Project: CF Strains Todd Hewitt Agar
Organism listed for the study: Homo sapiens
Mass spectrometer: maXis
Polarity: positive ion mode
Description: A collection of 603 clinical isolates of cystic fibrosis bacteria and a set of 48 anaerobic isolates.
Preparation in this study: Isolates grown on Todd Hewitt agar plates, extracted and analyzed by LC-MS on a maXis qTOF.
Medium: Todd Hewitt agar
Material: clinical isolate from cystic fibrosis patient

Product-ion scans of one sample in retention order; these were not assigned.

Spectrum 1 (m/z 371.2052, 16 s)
84.074 : 322; 96.075 : 416; 110.061 : 300; 114.080 : 342; 118.076 : 9307; 119.079 : 418;
125.059 : 413; 136.038 : 441; 140.056 : 4541; 155.030 : 277; 162.039 : 376; 166.121 : 336;
167.103 : 1667; 168.105 : 396; 176.051 : 331; 177.046 : 303; 185.087 : 229; 191.056 : 396;
193.076 : 325; 194.004 : 266; 194.110 : 2595; 195.095 : 9722; 196.097 : 1052; 204.989 : 271;
209.072 : 283; 209.116 : 237; 212.124 : 365; 235.096 : 271; 237.111 : 735; 245.032 : 246;
254.138 : 10000; 255.140 : 1581; 256.148 : 246; 257.078 : 1445; 258.079 : 356; 272.139 : 255

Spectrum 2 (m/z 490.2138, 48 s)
93.048 : 837; 101.074 : 914; 111.057 : 736; 127.052 : 812; 129.071 : 1003; 150.065 : 800;
169.096 : 1409; 171.077 : 952; 185.096 : 1879; 187.068 : 1434; 189.088 : 1802; 195.111 : 1003;
199.084 : 749; 203.049 : 800; 203.103 : 10000; 204.105 : 2107; 207.103 : 914; 208.071 : 927;
211.102 : 1536; 213.127 : 762; 217.081 : 4175; 217.120 : 1003; 218.080 : 723; 229.138 : 800;
231.118 : 1003; 235.119 : 1205; 242.113 : 1256; 243.055 : 736; 245.092 : 837; 248.176 : 863;
256.123 : 774; 270.115 : 1333; 278.109 : 1041; 285.131 : 914; 314.135 : 749; 346.150 : 837

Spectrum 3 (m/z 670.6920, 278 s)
86.098 : 1898; 87.106 : 1302; 126.053 : 1465; 130.050 : 1320; 182.094 : 1302; 183.150 : 6221;
184.152 : 1338; 211.142 : 10000; 245.112 : 6709; 280.206 : 1266; 296.195 : 2242; 308.202 : 1410;
342.180 : 1338; 344.183 : 2296; 376.686 : 1375; 377.191 : 1356; 395.260 : 2605; 416.236 : 1248;
425.210 : 3689; 452.979 : 1537; 454.766 : 1284; 455.247 : 1375; 473.271 : 2080; 474.747 : 2062;
524.869 : 1248; 525.215 : 1410; 534.279 : 1284; 534.812 : 1410; 582.343 : 1808; 583.322 : 2170;
594.650 : 1356; 624.378 : 1393; 632.997 : 5571; 633.331 : 2913; 635.030 : 1465; 668.323 : 1555

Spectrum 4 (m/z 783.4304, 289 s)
116.071 : 1591; 227.101 : 1942; 229.151 : 1901; 242.156 : 1301; 245.114 : 2356; 246.092 : 1322;
246.127 : 1467; 296.197 : 1322; 317.065 : 1343; 342.188 : 1818; 344.181 : 10000; 344.225 : 1715;
345.182 : 5845; 375.217 : 1426; 390.184 : 4172; 390.707 : 1528; 442.246 : 2067; 445.723 : 1364;
454.749 : 1426; 455.268 : 1777; 457.007 : 1322; 463.745 : 2314; 464.243 : 1426; 472.289 : 1984;
489.806 : 1467; 514.267 : 1384; 517.332 : 2375; 555.338 : 1509; 580.832 : 1405; 581.327 : 2190;
583.326 : 2976; 584.315 : 1901; 601.843 : 1364; 708.861 : 1528; 732.701 : 1880; 778.210 : 1509

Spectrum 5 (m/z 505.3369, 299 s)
84.083 : 977; 111.079 : 1172; 126.057 : 1094; 154.058 : 1562; 161.921 : 1074; 176.035 : 1094;
181.104 : 996; 193.136 : 1016; 196.069 : 1230; 229.151 : 1211; 234.007 : 1328; 241.162 : 1230;
245.158 : 1094; 245.946 : 1152; 268.051 : 1016; 268.100 : 1094; 273.113 : 1172; 273.162 : 1016;
275.131 : 1289; 276.114 : 1387; 281.131 : 1172; 285.192 : 1016; 289.144 : 1250; 299.037 : 1074;
323.062 : 1211; 329.144 : 1152; 338.105 : 1094; 340.991 : 1367; 345.159 : 1250; 348.662 : 1016;
375.207 : 1172; 396.197 : 996; 401.159 : 1172; 437.212 : 1172; 451.201 : 1055; 505.336 : 10000

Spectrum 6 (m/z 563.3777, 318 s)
95.055 : 1230; 109.075 : 1042; 119.086 : 752; 146.095 : 1128; 164.989 : 803; 203.104 : 769;
216.989 : 1316; 217.132 : 974; 228.984 : 940; 229.152 : 991; 243.080 : 974; 262.064 : 1504;
270.112 : 820; 288.191 : 1042; 304.129 : 718; 306.007 : 667; 320.189 : 701; 332.394 : 1316;
359.246 : 803; 394.909 : 769; 399.930 : 854; 402.020 : 974; 408.001 : 1162; 409.049 : 701;
411.776 : 1350; 414.260 : 684; 425.187 : 701; 429.251 : 684; 431.251 : 1042; 433.090 : 684;
449.219 : 718; 453.082 : 940; 468.159 : 923; 487.320 : 684; 561.363 : 1111; 563.377 : 10000

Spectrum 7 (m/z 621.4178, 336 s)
100.990 : 904; 131.003 : 1299; 133.101 : 1205; 136.055 : 1111; 171.122 : 829; 175.031 : 979;
175.071 : 1074; 208.074 : 961; 226.116 : 829; 232.128 : 1055; 257.070 : 1055; 260.123 : 847;
294.215 : 1017; 338.005 : 923; 341.255 : 866; 363.208 : 1074; 372.166 : 1808; 379.186 : 904;
390.861 : 847; 394.130 : 923; 408.144 : 1111; 422.845 : 829; 425.891 : 1111; 427.254 : 979;
447.151 : 847; 449.146 : 923; 449.217 : 810; 457.832 : 866; 462.117 : 1074; 463.088 : 829;
468.924 : 904; 539.881 : 1074; 540.010 : 885; 583.366 : 829; 601.096 : 904; 621.421 : 10000

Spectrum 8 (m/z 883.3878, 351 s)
115.036 : 1150; 140.975 : 1006; 149.926 : 1417; 200.028 : 1171; 227.182 : 1315; 266.115 : 1088;
295.107 : 945; 311.270 : 1273; 323.255 : 1212; 326.302 : 1047; 329.147 : 1027; 353.217 : 903;
367.088 : 1150; 371.240 : 1027; 375.970 : 1027; 391.125 : 1129; 395.189 : 1047; 453.187 : 10000;
454.192 : 1047; 455.203 : 986; 480.542 : 924; 484.034 : 1047; 488.181 : 1273; 533.059 : 1027;
550.148 : 965; 573.152 : 1417; 628.093 : 1109; 628.457 : 1088; 643.895 : 924; 710.908 : 965;
737.047 : 1047; 739.115 : 1006; 746.060 : 903; 781.082 : 1068; 789.041 : 965; 829.730 : 924

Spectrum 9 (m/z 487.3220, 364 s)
125.057 : 1339; 131.004 : 1109; 135.076 : 1276; 147.000 : 1171; 162.055 : 1088; 167.086 : 1088;
167.120 : 1381; 170.833 : 1151; 176.067 : 1213; 176.125 : 837; 192.969 : 1298; 209.125 : 1109;
212.120 : 963; 228.980 : 1736; 230.140 : 1088; 231.133 : 1046; 238.069 : 837; 238.256 : 1318;
244.137 : 941; 246.956 : 941; 266.101 : 941; 281.064 : 1360; 285.235 : 963; 298.971 : 941;
299.088 : 1193; 302.003 : 1088; 308.048 : 941; 308.303 : 920; 310.272 : 1130; 319.883 : 1171;
361.026 : 1318; 390.763 : 941; 429.238 : 1193; 446.271 : 1444; 470.359 : 1234; 487.323 : 10000

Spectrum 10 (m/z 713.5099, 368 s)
228.232 : 209; 255.066 : 258; 282.279 : 1677; 283.281 : 631; 297.288 : 305; 299.306 : 10000;
300.308 : 2155; 301.312 : 240; 437.195 : 274; 653.270 : 214

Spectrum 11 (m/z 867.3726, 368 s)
437.197 : 666; 438.195 : 377; 453.168 : 10000; 453.231 : 345; 454.172 : 2168; 455.167 : 1259;
456.170 : 327

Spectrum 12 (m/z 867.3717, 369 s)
437.194 : 392; 438.195 : 282; 453.168 : 10000; 454.170 : 2812; 455.070 : 222; 455.172 : 1086

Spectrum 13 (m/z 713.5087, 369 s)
89.896 : 320; 117.094 : 307; 162.042 : 227; 175.139 : 274; 178.130 : 227; 183.877 : 223;
192.106 : 324; 211.154 : 290; 211.874 : 231; 241.248 : 253; 277.205 : 261; 280.868 : 240;
282.280 : 2108; 283.283 : 737; 284.300 : 269; 298.239 : 366; 298.299 : 480; 299.122 : 227;
299.306 : 10000; 300.309 : 2041; 302.117 : 223; 302.300 : 265; 324.221 : 223; 341.351 : 231;
348.164 : 269; 437.195 : 573; 437.238 : 223; 437.265 : 324; 438.200 : 244; 489.136 : 223;
504.893 : 236; 526.899 : 223; 566.163 : 240; 573.237 : 274; 593.261 : 236; 653.291 : 345

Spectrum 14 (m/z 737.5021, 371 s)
118.090 : 805; 157.133 : 922; 164.010 : 937; 176.035 : 893; 178.109 : 1010; 199.196 : 878;
205.040 : 878; 207.006 : 864; 207.161 : 952; 221.004 : 864; 227.152 : 878; 228.133 : 937;
237.153 : 776; 296.159 : 1127; 299.301 : 893; 316.160 : 1025; 323.307 : 1245; 332.180 : 761;
338.148 : 893; 356.215 : 776; 357.266 : 790; 365.094 : 995; 436.933 : 966; 437.191 : 9004;
438.198 : 2020; 439.201 : 790; 455.212 : 790; 526.052 : 1186; 551.739 : 966; 557.835 : 952;
567.895 : 981; 639.035 : 864; 688.048 : 805; 714.324 : 805; 716.951 : 922; 737.498 : 10000

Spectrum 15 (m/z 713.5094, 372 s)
117.090 : 560; 151.009 : 541; 175.137 : 570; 176.072 : 579; 229.083 : 503; 236.089 : 589;
237.229 : 570; 245.161 : 541; 246.897 : 532; 267.114 : 570; 282.280 : 1415; 283.277 : 1130;
297.286 : 570; 298.978 : 541; 299.304 : 10000; 300.309 : 2213; 302.086 : 503; 302.323 : 627;
324.013 : 522; 330.938 : 589; 365.148 : 551; 437.193 : 912; 453.094 : 513; 454.178 : 608;
456.342 : 494; 468.985 : 503; 495.070 : 589; 537.470 : 636; 547.012 : 494; 589.023 : 684;
599.178 : 560; 625.177 : 627; 637.057 : 608; 654.831 : 522; 665.388 : 494; 679.031 : 513

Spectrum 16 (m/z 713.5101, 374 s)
100.946 : 956; 135.002 : 1213; 197.123 : 992; 242.064 : 1011; 282.284 : 3860; 282.312 : 938;
283.284 : 1709; 283.335 : 827; 293.208 : 1396; 299.221 : 809; 299.246 : 1177; 299.306 : 10000;
300.311 : 1544; 302.298 : 772; 328.271 : 1305; 344.185 : 809; 347.138 : 974; 352.955 : 790;
390.728 : 1396; 403.045 : 1103; 408.382 : 809; 416.221 : 790; 422.895 : 845; 427.079 : 1158;
437.194 : 2021; 437.237 : 1011; 447.215 : 809; 458.072 : 1011; 472.073 : 901; 475.691 : 956;
487.118 : 1140; 494.203 : 1048; 536.986 : 827; 577.028 : 919; 654.298 : 809; 700.873 : 772

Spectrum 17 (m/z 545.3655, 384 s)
131.002 : 967; 139.067 : 800; 152.071 : 900; 181.020 : 733; 185.975 : 1466; 202.105 : 833;
211.108 : 983; 220.874 : 800; 241.072 : 817; 243.963 : 933; 249.085 : 817; 270.177 : 1017;
272.201 : 867; 280.112 : 733; 280.984 : 733; 293.984 : 1117; 302.985 : 767; 320.178 : 950;
324.188 : 783; 327.051 : 1033; 342.906 : 800; 346.934 : 750; 353.171 : 900; 374.229 : 1166;
377.968 : 700; 378.719 : 733; 391.262 : 767; 395.465 : 1050; 403.012 : 750; 452.062 : 684;
454.178 : 1050; 454.263 : 717; 502.434 : 733; 503.315 : 867; 512.213 : 733; 545.362 : 10000

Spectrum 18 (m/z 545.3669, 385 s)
123.115 : 1057; 130.999 : 1301; 140.065 : 1057; 154.088 : 975; 175.026 : 833; 176.066 : 1118;
196.119 : 1158; 197.013 : 1179; 199.072 : 874; 204.093 : 894; 229.203 : 1036; 232.134 : 1057;
241.106 : 1036; 248.123 : 1321; 252.201 : 1138; 253.165 : 854; 259.204 : 996; 297.899 : 955;
332.941 : 894; 337.097 : 915; 343.132 : 1301; 353.163 : 915; 354.218 : 996; 355.030 : 1199;
364.236 : 894; 365.010 : 854; 376.165 : 915; 377.084 : 1199; 379.020 : 935; 415.182 : 955;
455.157 : 1219; 495.148 : 1097; 516.071 : 1077; 530.285 : 1097; 543.027 : 1036; 545.365 : 10000

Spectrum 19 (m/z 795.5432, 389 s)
104.056 : 772; 158.987 : 719; 176.069 : 1176; 203.066 : 965; 218.070 : 842; 260.129 : 1070;
272.026 : 1070; 272.118 : 825; 332.201 : 807; 379.283 : 825; 396.810 : 702; 421.154 : 754;
424.256 : 859; 436.787 : 684; 437.191 : 789; 452.332 : 1088; 476.913 : 1053; 500.190 : 754;
527.062 : 807; 529.831 : 825; 563.020 : 719; 607.939 : 1123; 629.267 : 789; 635.271 : 667;
643.368 : 912; 646.342 : 912; 657.146 : 754; 663.061 : 667; 690.019 : 1035; 692.999 : 1017;
707.036 : 667; 719.902 : 702; 727.303 : 719; 793.014 : 754; 793.518 : 702; 795.541 : 10000

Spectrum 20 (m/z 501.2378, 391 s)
121.136 : 660; 167.022 : 391; 174.071 : 627; 181.982 : 407; 209.192 : 472; 222.811 : 407;
223.051 : 570; 223.119 : 432; 238.846 : 432; 262.080 : 521; 274.109 : 578; 289.127 : 399;
301.177 : 505; 302.163 : 432; 302.197 : 578; 308.073 : 489; 312.945 : 586; 316.794 : 424;
317.142 : 1750; 317.201 : 635; 318.148 : 505; 319.190 : 489; 323.154 : 399; 334.089 : 513;
335.153 : 10000; 336.162 : 1799; 336.991 : 399; 337.154 : 1124; 353.163 : 5132; 354.169 : 1897;
371.090 : 432; 371.172 : 489; 404.963 : 562; 409.191 : 3494; 410.192 : 1099; 499.219 : 448

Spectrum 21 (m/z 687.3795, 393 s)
106.965 : 296; 233.090 : 271; 267.235 : 256; 304.958 : 286; 317.140 : 611; 323.159 : 631;
327.893 : 306; 335.019 : 296; 335.152 : 3071; 335.208 : 271; 336.097 : 276; 336.155 : 508;
337.156 : 429; 339.144 : 291; 339.294 : 291; 346.760 : 281; 353.161 : 1493; 353.231 : 281;
354.168 : 803; 355.173 : 478; 356.182 : 320; 357.150 : 374; 358.745 : 276; 373.201 : 291;
375.203 : 266; 392.955 : 271; 409.191 : 10000; 409.275 : 473; 410.193 : 2864; 410.307 : 325;
411.200 : 636; 413.259 : 409; 425.212 : 301; 510.196 : 261; 595.330 : 385; 596.330 : 325

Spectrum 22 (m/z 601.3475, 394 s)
86.098 : 731; 98.110 : 814; 148.010 : 773; 149.025 : 731; 163.122 : 1241; 193.102 : 731;
195.137 : 621; 227.113 : 855; 228.980 : 717; 258.200 : 800; 272.168 : 635; 274.129 : 607;
284.055 : 1048; 320.200 : 814; 321.168 : 676; 321.203 : 1559; 323.159 : 10000; 324.175 : 1683;
325.149 : 731; 329.216 : 621; 332.104 : 1089; 334.176 : 828; 345.758 : 855; 357.090 : 814;
375.199 : 607; 395.197 : 773; 409.190 : 745; 409.242 : 648; 410.228 : 897; 415.109 : 938;
487.070 : 1062; 497.120 : 786; 506.140 : 745; 508.249 : 773; 534.230 : 621; 599.067 : 897

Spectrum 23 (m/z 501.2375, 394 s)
136.148 : 954; 173.811 : 852; 191.184 : 869; 217.953 : 1261; 226.054 : 852; 240.943 : 835;
257.125 : 937; 282.062 : 886; 286.126 : 886; 299.253 : 1073; 301.185 : 937; 302.180 : 954;
307.159 : 1022; 312.042 : 920; 313.030 : 886; 317.143 : 3970; 317.187 : 903; 318.148 : 1431;
324.162 : 1107; 334.805 : 784; 335.153 : 10000; 336.156 : 2776; 337.160 : 801; 339.148 : 1039;
341.277 : 784; 353.168 : 7905; 354.166 : 1482; 355.165 : 1619; 366.205 : 1346; 370.080 : 869;
372.217 : 954; 375.126 : 1210; 377.196 : 784; 409.189 : 7529; 409.278 : 818; 410.192 : 1908

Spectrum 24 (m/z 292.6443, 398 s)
102.088 : 991; 104.946 : 1061; 111.079 : 1226; 131.002 : 1298; 132.176 : 920; 136.134 : 1179;
140.004 : 1439; 143.031 : 1108; 146.059 : 1203; 151.072 : 1203; 158.061 : 1556; 159.071 : 2311;
161.092 : 1344; 164.897 : 1038; 164.932 : 1368; 173.091 : 1203; 184.079 : 1321; 196.074 : 1298;
209.033 : 1132; 210.088 : 2382; 211.105 : 2288; 212.097 : 1038; 219.134 : 1415; 219.173 : 1203;
220.998 : 1085; 224.107 : 1462; 225.119 : 1132; 233.155 : 2477; 235.057 : 1108; 248.997 : 1556;
249.054 : 1533; 249.185 : 10000; 250.186 : 1038; 251.233 : 1298; 259.169 : 1321; 284.179 : 1250

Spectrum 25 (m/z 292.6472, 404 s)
47.904 : 925; 136.931 : 1851; 151.149 : 925; 154.938 : 941; 158.067 : 909; 159.071 : 1898;
160.037 : 861; 161.096 : 893; 162.947 : 1037; 165.165 : 1085; 172.078 : 957; 172.954 : 1021;
177.007 : 909; 183.066 : 1244; 186.926 : 973; 191.104 : 829; 193.102 : 925; 197.983 : 781;
210.089 : 1659; 212.105 : 1499; 215.142 : 781; 216.097 : 781; 224.111 : 957; 225.111 : 1212;
226.117 : 1116; 228.981 : 814; 233.152 : 1436; 233.236 : 1100; 234.167 : 1069; 248.960 : 1116;
249.185 : 10000; 250.189 : 2472; 250.229 : 877; 254.045 : 1165; 254.905 : 877; 272.017 : 861

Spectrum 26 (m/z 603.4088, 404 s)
97.103 : 1338; 166.981 : 1252; 198.910 : 1189; 205.083 : 1040; 211.027 : 934; 217.056 : 955;
243.030 : 1359; 272.069 : 1338; 281.001 : 1316; 292.221 : 1083; 294.209 : 1104; 308.146 : 892;
310.311 : 955; 327.334 : 828; 342.277 : 849; 345.130 : 807; 346.272 : 1168; 347.142 : 1019;
351.135 : 849; 378.074 : 1295; 391.137 : 1040; 432.846 : 849; 439.039 : 1316; 439.226 : 934;
459.124 : 934; 461.708 : 1146; 474.166 : 913; 479.144 : 934; 490.406 : 828; 499.285 : 1125;
506.225 : 1168; 528.393 : 998; 529.097 : 807; 545.306 : 1125; 596.219 : 892; 603.412 : 10000

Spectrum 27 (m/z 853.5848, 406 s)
115.077 : 1025; 117.090 : 1366; 169.012 : 987; 176.143 : 854; 216.869 : 721; 221.034 : 873;
232.177 : 1157; 238.960 : 835; 257.170 : 1100; 277.179 : 987; 284.153 : 1063; 291.196 : 759;
396.095 : 1119; 403.137 : 797; 432.242 : 835; 445.170 : 892; 459.268 : 1119; 465.214 : 1044;
478.474 : 892; 523.101 : 797; 550.746 : 797; 553.525 : 702; 601.147 : 721; 636.847 : 1177;
642.171 : 1025; 668.094 : 702; 686.986 : 778; 704.652 : 740; 725.891 : 1025; 741.138 : 1082;
761.062 : 1215; 807.995 : 778; 809.024 : 1177; 832.625 : 835; 849.320 : 778; 853.582 : 10000

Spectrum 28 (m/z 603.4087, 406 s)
56.002 : 902; 102.056 : 827; 123.038 : 1203; 135.000 : 996; 172.221 : 771; 189.164 : 846;
190.040 : 789; 192.945 : 789; 210.136 : 977; 228.145 : 1071; 231.100 : 996; 246.985 : 1316;
269.991 : 865; 299.133 : 1109; 312.942 : 940; 321.072 : 1109; 337.100 : 1184; 365.213 : 1071;
383.154 : 1354; 420.038 : 977; 429.169 : 921; 436.917 : 883; 453.048 : 846; 459.315 : 1448;
470.998 : 921; 474.933 : 940; 490.045 : 771; 490.146 : 902; 494.159 : 808; 499.325 : 1128;
540.317 : 846; 547.020 : 1222; 561.366 : 1053; 565.265 : 1109; 594.769 : 940; 603.408 : 10000

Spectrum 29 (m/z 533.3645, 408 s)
93.067 : 1238; 107.085 : 986; 135.067 : 895; 143.096 : 1537; 144.065 : 1124; 149.134 : 1216;
164.109 : 1147; 167.092 : 1835; 176.080 : 1537; 190.163 : 917; 196.066 : 1009; 209.085 : 1216;
230.016 : 1216; 232.171 : 1376; 235.134 : 1147; 277.089 : 1307; 281.001 : 1032; 284.082 : 1055;
291.185 : 1055; 301.185 : 941; 333.845 : 1009; 355.210 : 1147; 373.049 : 1284; 384.930 : 1032;
402.270 : 1055; 413.160 : 1032; 443.171 : 1193; 443.213 : 1238; 461.186 : 1812; 479.174 : 1193;
515.332 : 1490; 519.075 : 1032; 521.560 : 1261; 530.235 : 917; 531.234 : 1147; 533.362 : 10000

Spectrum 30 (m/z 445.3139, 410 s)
110.972 : 1525; 111.083 : 1242; 123.111 : 784; 133.099 : 959; 136.931 : 872; 151.146 : 523;
164.935 : 1177; 170.045 : 545; 170.987 : 1177; 197.084 : 1089; 198.095 : 1089; 205.015 : 1155;
211.065 : 1220; 237.104 : 1569; 241.891 : 784; 249.726 : 501; 266.076 : 1068; 287.153 : 741;
300.972 : 523; 306.912 : 1046; 317.208 : 1024; 341.193 : 1155; 341.318 : 1133; 347.264 : 1699;
351.228 : 1177; 377.196 : 741; 388.253 : 632; 406.136 : 959; 407.206 : 850; 408.957 : 872;
419.203 : 1111; 432.705 : 1307; 443.247 : 980; 443.444 : 719; 445.315 : 10000

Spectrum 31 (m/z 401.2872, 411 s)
48.049 : 942; 97.062 : 977; 107.046 : 768; 119.001 : 646; 120.083 : 1099; 123.117 : 925;
133.106 : 995; 136.938 : 681; 151.163 : 1030; 158.041 : 890; 169.112 : 751; 181.082 : 768;
183.064 : 1082; 200.069 : 733; 202.102 : 908; 210.963 : 890; 212.940 : 786; 215.842 : 646;
216.117 : 1030; 230.988 : 908; 237.235 : 995; 262.163 : 890; 272.935 : 1064; 273.165 : 611;
292.258 : 768; 296.296 : 681; 299.115 : 977; 314.797 : 855; 317.686 : 576; 321.232 : 1256;
338.273 : 593; 362.062 : 628; 396.985 : 698; 399.206 : 786; 399.309 : 646; 401.288 : 10000

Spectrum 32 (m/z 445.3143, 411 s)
107.031 : 970; 123.117 : 722; 134.993 : 1310; 151.046 : 1986; 155.138 : 1400; 157.101 : 1061;
177.010 : 1038; 178.120 : 1219; 196.806 : 835; 210.081 : 1355; 232.868 : 993; 234.966 : 1219;
245.229 : 835; 246.136 : 880; 248.195 : 700; 251.271 : 632; 282.105 : 903; 285.108 : 1129;
291.063 : 1355; 292.024 : 700; 292.945 : 609; 298.902 : 700; 301.109 : 948; 331.184 : 1129;
354.016 : 700; 354.158 : 655; 357.191 : 1625; 360.192 : 993; 365.250 : 1196; 385.219 : 677;
399.238 : 1287; 400.280 : 790; 407.213 : 948; 408.129 : 1196; 443.246 : 1287; 445.318 : 10000

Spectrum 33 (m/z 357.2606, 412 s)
80.059 : 1166; 93.088 : 1166; 110.074 : 964; 114.952 : 942; 119.086 : 1323; 129.975 : 516;
130.020 : 605; 131.002 : 1188; 136.113 : 1614; 136.931 : 807; 163.084 : 1525; 163.102 : 516;
164.106 : 762; 177.987 : 605; 182.117 : 1884; 183.121 : 1256; 202.764 : 1188; 252.940 : 942;
284.286 : 1054; 295.082 : 1031; 310.089 : 807; 313.339 : 673; 330.934 : 1031; 338.331 : 628;
339.227 : 964; 353.653 : 875; 355.053 : 628; 357.263 : 10000

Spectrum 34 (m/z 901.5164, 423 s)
134.018 : 776; 140.063 : 742; 151.011 : 1017; 155.018 : 1104; 194.996 : 707; 197.136 : 1086;
211.036 : 1052; 252.239 : 638; 318.118 : 1259; 319.229 : 1172; 322.234 : 759; 325.273 : 10000;
325.747 : 690; 326.274 : 5156; 327.030 : 638; 327.285 : 828; 328.285 : 1069; 377.258 : 707;
382.100 : 759; 386.171 : 862; 435.168 : 983; 467.209 : 707; 500.111 : 1069; 502.822 : 793;
535.016 : 966; 551.501 : 742; 572.338 : 724; 591.031 : 828; 653.021 : 931; 689.154 : 1121;
736.220 : 828; 748.929 : 638; 796.619 : 673; 840.114 : 690; 853.512 : 638; 866.512 : 638

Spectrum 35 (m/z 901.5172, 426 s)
95.106 : 988; 99.098 : 1210; 175.055 : 701; 181.026 : 860; 234.186 : 1226; 301.141 : 844;
316.023 : 1354; 324.243 : 669; 324.658 : 748; 325.275 : 10000; 326.276 : 4395; 328.344 : 796;
330.198 : 844; 339.294 : 1003; 445.263 : 669; 474.162 : 796; 478.135 : 860; 517.130 : 685;
541.239 : 1194; 601.356 : 988; 603.337 : 764; 617.971 : 780; 634.461 : 939; 685.855 : 685;
705.755 : 939; 714.347 : 701; 717.011 : 780; 718.987 : 796; 737.322 : 876; 744.991 : 844;
754.467 : 701; 781.010 : 828; 805.081 : 828; 829.513 : 685; 859.220 : 717; 899.457 : 669

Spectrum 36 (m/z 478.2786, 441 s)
54.949 : 1434; 120.084 : 984; 154.083 : 1188; 166.091 : 840; 184.947 : 942; 199.128 : 1147;
222.108 : 1188; 223.001 : 1332; 244.138 : 1107; 260.185 : 1004; 269.139 : 1455; 279.158 : 799;
279.231 : 840; 282.964 : 738; 288.904 : 984; 295.045 : 758; 296.992 : 1086; 299.164 : 656;
307.132 : 1353; 310.303 : 820; 312.190 : 1107; 320.228 : 1311; 339.950 : 758; 341.309 : 1455;
377.935 : 1250; 406.160 : 697; 409.029 : 717; 413.343 : 1066; 418.284 : 942; 422.219 : 779;
423.234 : 901; 424.208 : 717; 429.280 : 1086; 475.292 : 799; 475.336 : 881; 478.279 : 10000

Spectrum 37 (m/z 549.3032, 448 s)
87.045 : 1004; 94.970 : 850; 104.994 : 1409; 105.032 : 1081; 135.120 : 1042; 149.016 : 1544;
167.018 : 888; 221.028 : 1235; 230.113 : 1062; 233.118 : 1583; 237.956 : 888; 242.108 : 1004;
242.289 : 1235; 244.023 : 946; 244.101 : 888; 247.207 : 1004; 261.260 : 908; 284.106 : 1158;
298.168 : 850; 317.173 : 1004; 319.240 : 2549; 319.269 : 1023; 320.235 : 1467; 340.181 : 908;
347.238 : 908; 365.163 : 1023; 373.219 : 1023; 377.266 : 946; 378.178 : 869; 379.170 : 10000;
380.173 : 2817; 381.173 : 1042; 397.160 : 1100; 492.251 : 1023; 492.302 : 1062; 549.301 : 1139

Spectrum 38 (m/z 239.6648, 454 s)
92.059 : 2252; 97.996 : 1912; 98.973 : 1877; 123.058 : 2457; 129.055 : 2355; 129.073 : 1877;
133.071 : 1775; 133.087 : 1980; 142.071 : 2218; 143.075 : 3721; 151.086 : 2321; 154.110 : 2115;
156.084 : 2355; 161.085 : 1741; 164.114 : 1946; 165.101 : 2661; 167.072 : 2969; 178.133 : 1707;
181.089 : 2321; 182.089 : 5186; 189.092 : 4062; 190.104 : 1741; 196.105 : 3892; 203.112 : 3857;
204.117 : 10000; 206.109 : 1707; 207.113 : 1877; 209.114 : 1672; 218.135 : 9521; 226.152 : 2935;
235.131 : 2184

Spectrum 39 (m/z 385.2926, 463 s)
139.924 : 369; 151.004 : 587; 167.030 : 403; 176.067 : 562; 186.909 : 621; 198.044 : 294;
200.990 : 428; 220.000 : 470; 258.066 : 344; 272.184 : 403; 276.061 : 201; 276.117 : 302;
289.921 : 529; 293.187 : 478; 297.114 : 277; 313.201 : 336; 324.329 : 3130; 324.887 : 201;
325.324 : 512; 332.208 : 302; 337.059 : 260; 341.190 : 705; 341.909 : 512; 348.294 : 545;
349.185 : 285; 349.300 : 419; 356.110 : 193; 368.387 : 352; 371.243 : 327; 382.360 : 201;
385.292 : 10000

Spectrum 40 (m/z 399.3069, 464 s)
62.044 : 721; 83.933 : 581; 98.985 : 1202; 133.099 : 1243; 175.037 : 762; 175.055 : 662;
178.162 : 1042; 196.980 : 1102; 221.039 : 862; 239.980 : 721; 256.908 : 942; 267.072 : 1162;
269.145 : 801; 283.054 : 1362; 310.299 : 1162; 323.316 : 721; 329.165 : 521; 343.228 : 902;
354.229 : 801; 359.223 : 701; 399.308 : 10000
